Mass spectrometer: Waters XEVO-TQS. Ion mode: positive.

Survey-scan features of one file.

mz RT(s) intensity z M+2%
831.759 41 3.7e7 - -
137.879 47 6.0e7 - -
138.135 47 5.9e7 - -
137.815 47 5.5e7 - -
138.199 47 5.1e7 - -
117.909 47 1.8e7 - -
118.165 47 1.7e7 - -
212.573 57 1.3e8 - -
212.509 57 1.3e8 - -
212.445 57 1.3e8 - -
212.637 57 1.3e8 - -
212.701 57 1.3e8 - -
213.213 57 1.3e8 - -
213.149 57 1.3e8 - -
213.085 57 1.3e8 - -
213.021 57 1.3e8 - -
212.957 57 1.3e8 - -
212.893 57 1.3e8 - -
212.829 57 1.3e8 - -
212.765 57 1.3e8 - -
213.277 57 1.3e8 - -
211.421 57 7.5e7 - -
683.907 57 3.0e7 - -
683.459 57 2.9e7 - -
683.715 57 2.8e7 - -
609.917 57 2.6e7 - -
609.981 57 2.5e7 - -
609.597 57 2.5e7 - -
609.789 57 2.4e7 - -
684.163 57 2.4e7 - -
684.099 57 2.4e7 - -
609.853 57 2.4e7 - -
684.035 57 2.4e7 - -
609.661 57 2.3e7 - -
609.725 57 2.2e7 - -
684.227 57 2.2e7 - -
684.611 57 2.2e7 - -
684.355 57 2.2e7 - -
684.867 57 2.1e7 - -
610.045 57 2.1e7 - -
609.533 57 2.1e7 - -
610.109 57 2.0e7 - -
684.995 57 2.0e7 - -
684.675 57 1.9e7 - -
684.419 57 1.9e7 - -
684.739 57 1.9e7 - -
684.931 57 1.8e7 - -
684.547 57 1.8e7 - -
684.803 57 1.8e7 - -
683.331 57 1.8e7 - -
684.483 57 1.7e7 - -
685.699 57 1.7e7 - -
609.405 57 1.7e7 - -
610.173 57 1.7e7 - -
609.341 57 1.7e7 - -
685.187 57 1.6e7 - -
684.291 57 1.6e7 - -
758.153 57 1.6e7 - -
202.268 60 1.3e8 - -
202.204 60 1.3e8 - -
202.140 60 1.3e8 - -
202.076 60 1.3e8 - -
202.012 60 1.3e8 - -
201.948 60 1.3e8 - -
211.485 60 1.3e8 - -
201.884 60 1.3e8 - -
201.820 60 1.3e8 - -
211.549 60 1.3e8 - -
212.381 60 1.3e8 - -
212.317 60 1.3e8 - -
212.253 60 1.3e8 - -
212.189 60 1.3e8 - -
212.061 60 1.3e8 - -
211.997 60 1.3e8 - -
211.933 60 1.3e8 - -
211.869 60 1.3e8 - -
211.805 60 1.3e8 - -
211.741 60 1.3e8 - -
211.677 60 1.3e8 - -
211.613 60 1.3e8 - -
212.125 60 1.3e8 - -
514.613 60 1.3e8 - -
201.756 60 1.3e8 - -
202.332 60 1.3e8 - -
201.692 60 1.3e8 - -
513.717 60 1.2e8 - -
514.677 60 1.2e8 - -
514.741 60 1.1e8 - -
202.396 60 1.0e8 - -
515.381 60 1.0e8 - -
514.997 60 1.0e8 - -
515.253 60 1.0e8 - -
514.869 60 1.0e8 - -
515.317 60 1.0e8 - -
515.189 60 9.9e7 - -
515.125 60 9.7e7 - -
514.933 60 9.7e7 - -
515.061 60 9.5e7 - -
514.805 60 9.4e7 - -
201.628 60 9.2e7 - -
